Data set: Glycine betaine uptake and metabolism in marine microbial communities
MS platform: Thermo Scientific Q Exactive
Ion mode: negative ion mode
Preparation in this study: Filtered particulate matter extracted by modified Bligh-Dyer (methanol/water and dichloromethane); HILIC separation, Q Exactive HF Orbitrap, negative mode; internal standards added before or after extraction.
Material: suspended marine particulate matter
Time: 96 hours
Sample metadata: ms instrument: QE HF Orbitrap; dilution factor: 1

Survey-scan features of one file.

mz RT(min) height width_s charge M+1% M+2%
60.9666 9.94 1.5e6 6 - - -
106.0399 9.95 6.7e6 6 1 6 -
107.0352 9.95 2.2e6 6 - - -
132.0557 9.95 1.2e6 7 - - -
115.0025 10.01 4.5e6 14 1 4 -
60.9879 10.07 8.1e6 13 - - -
60.9831 10.07 1.3e6 7 - - -
61.0009 10.12 1.1e6 7 - - -
65.0133 10.15 1.0e6 7 - - -
107.0351 10.16 1.4e6 4 - - -
61.0003 10.18 1.5e6 44 - - -
94.9794 10.19 2.3e6 31 - - -
60.9957 10.22 7.9e6 66 - - -
60.9828 10.28 1.4e6 6 - - -
60.9666 10.37 9.4e5 13 - - -
61.0167 10.39 9.8e5 10 - - -
60.0079 10.45 2.2e6 197 1 9 -
253.0929 10.47 2.3e6 14 1 12 -
124.0063 10.53 2.4e6 12 - - -
60.9879 10.54 7.8e6 49 - - -
60.9828 10.54 1.5e6 10 - - -
90.9702 10.54 1.1e6 73 - - -
128.0314 10.59 2.2e6 14 - - -
60.9831 10.63 1.4e6 12 - - -
94.9794 10.76 2.2e7 20 - - -
172.9572 10.76 1.0e7 14 - - -
154.9465 10.76 3.6e6 14 - - -
76.9688 10.76 2.1e6 17 - - -
95.9790 10.76 1.2e6 18 - - -
173.9568 10.76 1.0e6 14 - - -
232.9245 10.76 1.0e6 12 - - -
80.9639 10.77 1.2e6 76 - - -
61.0009 10.80 1.3e6 5 - - -
60.9829 10.82 1.5e6 7 - - -
106.0399 10.90 8.0e6 6 - - -
107.0352 10.90 2.9e6 6 - - -
132.0557 10.90 2.1e6 4 - - -
145.0511 10.90 1.4e6 5 - - -
91.0290 10.90 1.1e6 6 - - -
61.0005 10.91 1.5e6 31 - - -
560.8759 10.93 1.2e6 7 - - -
165.0185 10.94 1.0e7 13 1 8 -
121.0284 10.94 3.9e6 14 1 8 -
65.0133 10.96 1.0e6 4 - - -
61.0167 10.99 9.4e5 5 - - -
60.9831 11.02 1.5e6 11 - - -
60.9957 11.13 8.0e6 41 - - -
106.0399 11.13 3.0e6 4 - - -
60.9830 11.17 1.7e6 8 - - -
61.0009 11.19 1.4e6 10 - - -
267.0723 11.22 2.9e6 12 1 13 -
106.0399 11.28 1.6e7 4 1 5 -
107.0351 11.28 5.2e6 4 - - -
109.0396 11.28 3.8e6 4 - - -
83.0239 11.28 3.2e6 4 - - -
132.0557 11.28 2.6e6 4 - - -
145.0510 11.28 2.5e6 5 - - -
91.0290 11.28 1.8e6 5 - - -
92.0242 11.28 1.7e6 4 - - -
65.0133 11.28 1.7e6 6 - - -
82.0398 11.28 1.3e6 4 - - -
131.0353 11.28 1.2e6 6 - - -
148.0507 11.28 1.2e6 5 - - -
121.0508 11.28 1.2e6 4 - - -
136.0506 11.28 1.1e6 6 - - -
68.0130 11.28 1.1e6 4 - - -
120.0556 11.28 1.1e6 4 - - -
105.0446 11.28 1.1e6 4 - - -
171.0668 11.28 9.8e5 6 - - -
130.0400 11.28 9.5e5 6 - - -
157.0511 11.28 9.5e5 6 - - -
163.0617 11.28 9.4e5 4 - - -
122.0349 11.28 9.3e5 6 - - -
60.9829 11.40 1.4e6 7 - - -
61.0001 11.45 1.5e6 27 - - -
60.9829 11.46 1.5e6 17 - - -
107.0351 11.50 1.6e6 4 - - -
60.9666 11.51 1.2e6 8 - - -
61.0014 11.59 1.1e6 5 - - -
61.0167 11.62 1.0e6 8 - - -
109.0396 11.65 1.8e6 6 - - -
83.0239 11.65 1.6e6 7 - - -
61.0004 11.65 1.5e6 35 - - -
91.0289 11.65 1.0e6 8 - - -
60.9879 11.70 7.5e6 108 - - -
106.0399 11.78 9.5e6 4 1 5 -
107.0351 11.78 3.2e6 4 - - -
83.0239 11.78 2.4e6 4 - - -
109.0396 11.78 2.3e6 4 - - -
132.0557 11.78 1.7e6 4 - - -
145.0510 11.78 1.6e6 4 - - -
351.0411 11.78 1.4e6 14 1 10 -
91.0290 11.78 1.4e6 4 - - -
65.0133 11.78 1.3e6 4 - - -
92.0242 11.78 1.2e6 5 - - -
60.9823 11.78 1.0e6 4 - - -
148.0507 11.78 1.0e6 4 - - -
136.0506 11.78 9.3e5 4 - - -
60.9666 11.82 1.1e6 7 - - -
60.9834 11.84 1.4e6 8 - - -
337.9062 11.84 1.0e6 80 - - -
341.1090 11.89 1.0e6 11 1 14 -
353.1493 11.90 4.2e6 11 - - -
317.0548 11.93 1.8e6 8 1 12 -
146.0449 11.95 3.7e6 12 1 9 -
60.9828 11.96 1.3e6 6 - - -
60.9830 12.02 1.5e6 8 - - -
106.0399 12.12 1.4e7 8 1 6 -
83.0239 12.12 4.0e6 8 - - -
109.0396 12.12 3.5e6 8 1 6 -
65.0133 12.12 2.6e6 7 - - -
145.0510 12.12 2.1e6 7 - - -
91.0290 12.12 1.9e6 8 - - -
68.0129 12.12 1.4e6 7 - - -
92.0242 12.12 1.3e6 8 - - -
122.0348 12.12 1.1e6 10 - - -
61.0016 12.12 1.1e6 5 - - -
82.0398 12.12 1.0e6 8 - - -
134.0350 12.12 1.0e6 10 - - -
120.0556 12.12 9.9e5 8 - - -
94.9794 12.13 2.1e6 7 - - -
107.0351 12.15 3.9e6 8 - - -
132.0557 12.15 2.1e6 7 1 10 -
136.0506 12.15 1.2e6 8 - - -
163.0617 12.15 1.2e6 7 - - -
148.0507 12.15 1.2e6 7 - - -
131.0353 12.15 1.0e6 11 - - -
171.0668 12.15 9.2e5 10 - - -
61.0036 12.20 1.6e6 4 - - -
60.9817 12.20 1.0e6 5 - - -
94.9794 12.29 1.9e6 8 - - -
117.0182 12.30 1.7e6 11 - - -
121.0433 12.32 4.5e6 11 1 5 -
61.0009 12.34 1.3e6 7 - - -
60.9833 12.43 1.4e6 21 - - -
106.0399 12.45 9.3e6 3 1 6 -
107.0351 12.45 3.4e6 3 - - -
83.0239 12.45 2.4e6 4 - - -
132.0557 12.45 1.8e6 5 - - -
145.0510 12.45 1.7e6 3 - - -
65.0133 12.45 1.3e6 4 - - -
60.9829 12.45 1.3e6 11 - - -
91.0290 12.45 1.2e6 5 - - -
92.0242 12.45 1.1e6 4 - - -
82.0398 12.45 1.0e6 4 - - -
148.0506 12.45 1.0e6 3 - - -
163.0616 12.45 9.6e5 4 - - -
61.0009 12.51 1.5e6 11 - - -
60.9947 12.54 1.6e7 5 1 2 -
90.9702 12.62 1.4e6 120 - - -
106.0399 12.65 9.2e6 9 - - -
107.0351 12.65 2.6e6 10 - - -
83.0239 12.65 2.3e6 5 - - -
109.0396 12.65 2.2e6 9 - - -
145.0510 12.65 1.1e6 6 - - -
65.0133 12.65 1.0e6 4 - - -
60.9958 12.67 6.9e6 9 - - -
60.9666 12.69 1.4e6 4 - - -
60.9833 12.69 1.4e6 12 - - -
61.0167 12.69 1.1e6 7 - - -
121.0284 12.69 9.4e5 14 1 10 -
165.0185 12.70 4.9e6 9 1 8 -
353.1494 12.73 3.2e6 12 - - -
74.9926 12.81 1.8e6 233 - - -
60.9835 12.81 1.1e6 7 - - -
133.0132 12.87 1.1e6 14 - - -
60.9957 12.90 7.2e6 22 - - -
60.9830 12.92 1.4e6 17 - - -
94.9794 13.01 1.8e6 52 - - -
61.0009 13.10 1.5e6 5 - - -
90.9701 13.20 1.5e6 24 - - -
60.9667 13.20 1.2e6 6 - - -
60.9828 13.21 1.6e6 13 - - -
132.0557 13.24 1.9e6 7 - - -
145.0510 13.24 1.1e6 7 - - -
61.0004 13.29 1.6e6 34 - - -
91.0290 13.29 1.2e6 7 - - -
60.9667 13.37 1.2e6 6 - - -
60.9826 13.40 1.4e6 11 - - -
61.0166 13.45 9.7e5 12 - - -
60.9832 13.50 1.4e6 15 - - -
90.9701 13.53 1.5e6 30 - - -
61.0004 13.57 1.6e6 15 - - -
96.9588 13.57 1.2e6 5 - - -
107.0351 13.62 3.2e6 6 1 7 -
132.0557 13.62 2.2e6 5 1 8 -
145.0510 13.62 1.5e6 5 1 10 -
131.0353 13.62 1.1e6 6 - - -
136.0506 13.62 1.0e6 5 - - -
106.0399 13.64 1.0e7 12 1 5 2
83.0239 13.64 2.9e6 9 - - -
109.0396 13.64 2.6e6 12 - - -
65.0133 13.64 2.2e6 4 - - -
91.0290 13.64 1.7e6 10 - - -
92.0242 13.64 1.3e6 6 - - -
68.0130 13.64 1.1e6 7 - - -
148.0507 13.64 1.0e6 6 - - -
66.0085 13.64 9.6e5 7 - - -
60.9832 13.72 1.5e6 7 - - -
140.9763 13.76 8.5e6 4 - - -
95.9830 13.76 4.0e6 5 - - -
97.9581 13.79 1.3e6 3 - - -
60.9828 13.81 1.6e6 7 - - -
60.9666 13.81 1.2e6 7 - - -
61.0002 13.86 1.6e6 25 - - -
96.9761 13.86 1.2e6 16 - - -
60.9879 13.89 9.0e6 56 - - -
97.9582 13.89 7.8e6 6 - - -
314.8645 13.89 4.6e6 16 1 14 26
79.9561 13.89 3.7e6 14 - - -
216.8965 13.89 1.7e6 22 - - -
176.9161 13.89 1.6e6 16 - - -
60.9831 13.89 1.5e6 11 - - -
176.9968 13.89 1.1e6 8 - - -
96.7141 13.89 1.0e6 10 - - -
97.2046 13.89 1.0e6 10 - - -
96.9588 13.90 9.3e8 16 1 0 5
196.9227 13.90 1.5e7 15 - - -
62.9961 13.90 8.7e6 715 - - -
216.9090 13.90 3.6e6 19 - - -
196.9306 13.90 2.6e6 16 - - -
60.0079 13.90 2.5e6 57 - - -
195.9263 13.90 2.4e6 15 - - -
330.8420 13.90 1.6e6 15 - - -
60.9918 13.92 8.4e8 275 - - -
194.9269 13.92 1.6e8 16 - - -
292.8949 13.92 1.4e6 11 - - -
97.9582 13.93 6.8e6 5 - - -
96.9085 13.93 1.3e6 6 - - -
97.0082 13.93 1.1e6 5 - - -
61.9951 13.99 1.2e7 276 - - -
61.0007 14.04 1.6e6 4 - - -
60.9957 14.06 8.6e6 304 - - -
136.9390 14.07 1.9e6 26 - - -
65.0133 14.07 1.3e6 4 - - -
60.9830 14.09 1.6e6 11 - - -
118.9409 14.09 1.3e6 27 - - -
60.8696 14.09 9.4e5 18 - - -
88.9868 14.14 3.0e6 15 - - -
106.0399 14.15 1.0e7 5 - - -
107.0351 14.15 3.5e6 5 - - -
83.0239 14.15 3.4e6 4 - - -
109.0396 14.15 3.4e6 5 - - -
145.0510 14.15 1.9e6 5 - - -
91.0290 14.15 1.4e6 5 - - -
92.0242 14.15 1.2e6 5 - - -
68.0130 14.15 1.2e6 5 - - -
65.0133 14.15 1.1e6 5 - - -
148.0506 14.15 1.1e6 5 - - -
66.0085 14.15 1.1e6 8 - - -
136.0506 14.15 1.1e6 5 - - -
61.9953 14.20 9.9e6 4 - - -
60.9879 14.20 8.1e6 107 - - -
107.0352 14.25 3.0e6 4 - - -
132.0557 14.25 1.7e6 4 - - -
60.9827 14.25 1.3e6 6 - - -
145.0510 14.25 1.2e6 4 - - -
145.0510 14.35 1.0e6 10 - - -
60.9830 14.36 1.4e6 12 - - -
90.9701 14.36 1.4e6 21 - - -
65.0133 14.44 1.7e6 4 - - -
106.0399 14.54 1.1e7 4 1 6 -
107.0352 14.54 3.9e6 4 - - -
109.0396 14.54 3.7e6 4 - - -
83.0239 14.54 2.8e6 4 - - -
132.0557 14.54 2.1e6 4 - - -
145.0510 14.54 1.9e6 4 - - -
65.0133 14.54 1.7e6 4 - - -
91.0290 14.54 1.6e6 4 - - -
92.0242 14.54 1.4e6 4 - - -
68.0130 14.54 1.2e6 4 - - -
82.0286 14.54 1.1e6 4 - - -
136.0506 14.54 1.1e6 5 - - -
148.0507 14.54 1.0e6 4 - - -
122.0349 14.54 9.9e5 4 - - -
131.0353 14.54 9.4e5 4 - - -
60.9830 14.55 1.5e6 27 - - -
60.9918 14.62 7.3e8 440 - - -
61.0008 14.68 1.6e6 6 - - -
106.0399 14.74 1.5e7 7 1 5 1
107.0352 14.74 4.7e6 8 1 3 -
109.0396 14.74 4.0e6 4 1 6 -
132.0557 14.74 2.6e6 7 1 6 -
145.0510 14.74 2.5e6 3 - - -
65.0133 14.74 1.8e6 4 - - -
148.0507 14.74 1.6e6 4 - - -
131.0353 14.74 1.6e6 7 - - -
136.0506 14.74 1.6e6 5 - - -
92.0242 14.74 1.5e6 4 - - -
68.0129 14.74 1.4e6 4 - - -
163.0617 14.74 1.4e6 9 - - -
122.0349 14.74 1.3e6 5 - - -
134.0350 14.74 1.3e6 6 - - -
171.0668 14.74 1.2e6 7 - - -
120.0556 14.74 1.2e6 9 - - -
121.0508 14.74 1.1e6 9 - - -
130.0400 14.74 1.1e6 7 - - -
157.0511 14.74 1.0e6 7 - - -
105.0447 14.74 1.0e6 7 - - -
159.0668 14.74 1.0e6 7 - - -
133.0509 14.74 9.7e5 5 - - -
60.9832 14.95 1.3e6 14 - - -
90.9702 15.01 1.5e6 38 - - -
106.0399 15.02 1.2e7 7 1 6 -
107.0351 15.02 3.6e6 8 - - -
109.0396 15.02 3.3e6 4 - - -
83.0239 15.02 3.2e6 4 - - -
91.0290 15.02 2.1e6 5 - - -
132.0557 15.02 2.0e6 8 - - -
145.0510 15.02 1.9e6 6 - - -
65.0133 15.02 1.8e6 4 - - -
68.0130 15.02 1.4e6 4 - - -
136.0506 15.02 1.1e6 5 - - -
92.0242 15.02 1.1e6 5 - - -
148.0507 15.02 1.1e6 8 - - -
122.0349 15.02 1.1e6 5 - - -
131.0353 15.02 1.0e6 5 - - -
66.0085 15.02 9.5e5 7 - - -
82.0286 15.02 9.5e5 4 - - -
163.0617 15.02 9.4e5 6 - - -
134.0350 15.02 9.4e5 5 - - -
120.0556 15.02 9.4e5 7 - - -
68.0129 15.10 1.1e6 4 - - -
82.0286 15.10 1.0e6 4 - - -
60.9667 15.18 9.9e5 11 - - -
68.0129 15.21 9.5e5 7 - - -
60.9829 15.29 1.4e6 8 - - -
60.0079 15.30 2.1e6 143 - - -
106.0399 15.32 1.3e7 5 1 6 1
107.0351 15.32 4.0e6 5 1 3 -
145.0510 15.32 1.9e6 5 - - -
118.0399 15.32 1.3e6 4 - - -
120.0556 15.32 1.3e6 4 - - -
131.0353 15.32 1.2e6 4 - - -
130.0400 15.32 1.2e6 4 - - -
163.0616 15.32 1.1e6 5 - - -
148.0506 15.32 1.0e6 6 - - -
105.0446 15.32 1.0e6 5 - - -
171.0668 15.32 9.9e5 5 - - -
157.0511 15.32 9.5e5 5 - - -
61.0009 15.35 1.3e6 14 - - -
116.9274 15.41 1.3e6 21 - - -
60.9831 15.41 1.3e6 10 - - -
106.0399 15.51 4.0e6 9 - - -
60.9831 15.57 1.3e6 8 - - -
61.0009 15.60 1.2e6 5 - - -
107.0351 15.62 2.2e6 21 - - -
145.0510 15.62 1.1e6 5 - - -
96.9589 15.76 1.7e7 3 - - -
209.0088 15.76 1.3e6 9 1 12 -
60.9829 15.80 1.4e6 12 - - -
90.9702 15.87 1.7e6 47 - - -
60.9829 15.91 1.4e6 8 - - -
60.9831 15.98 1.5e6 13 - - -
60.9824 16.08 9.8e5 10 - - -
106.0399 16.16 1.0e7 7 - - -
107.0352 16.16 3.2e6 7 1 5 -
109.0396 16.16 2.9e6 7 - - -
83.0239 16.16 2.8e6 7 - - -
91.0290 16.16 1.8e6 6 - - -
145.0510 16.16 1.6e6 4 - - -
65.0133 16.16 1.5e6 6 - - -
68.0130 16.16 1.2e6 4 - - -
136.0506 16.16 1.1e6 4 - - -
92.0242 16.16 1.0e6 6 - - -
148.0506 16.16 9.8e5 6 - - -
122.0349 16.16 9.5e5 4 - - -
74.9926 16.29 2.0e6 133 - - -
96.9589 16.30 3.3e6 4 - - -
106.0399 16.38 7.5e6 5 1 5 -
68.0130 16.38 1.0e6 4 - - -
92.0242 16.38 9.7e5 4 - - -
132.0557 16.40 1.5e6 8 - - -
60.9830 16.41 1.3e6 29 - - -
61.0005 16.51 1.4e6 71 - - -
106.0399 16.60 4.0e6 8 - - -
90.9702 16.65 1.7e6 17 - - -
90.9701 16.79 1.5e6 4 - - -
106.0399 16.80 5.9e6 6 - - -
60.9833 16.82 1.4e6 18 - - -
60.9668 16.85 1.1e6 11 - - -
106.0399 16.87 5.6e6 7 - - -
107.0352 16.87 2.0e6 14 - - -
90.9702 16.88 1.7e6 6 - - -
60.9832 16.88 1.1e6 12 - - -
60.9831 17.05 1.3e6 16 - - -
106.0399 17.35 9.1e6 4 1 5 -
107.0352 17.35 3.4e6 4 - - -
109.0396 17.35 2.9e6 5 - - -
83.0239 17.35 2.8e6 5 - - -
132.0557 17.35 1.7e6 5 - - -
145.0510 17.35 1.5e6 4 - - -
91.0290 17.35 1.4e6 5 - - -
68.0129 17.35 1.4e6 4 - - -
148.0507 17.35 1.1e6 4 - - -
136.0506 17.35 1.0e6 5 - - -
65.0133 17.35 9.4e5 4 - - -
122.0349 17.35 9.3e5 4 - - -
92.0242 17.35 9.2e5 4 - - -
60.9829 17.40 1.4e6 8 - - -
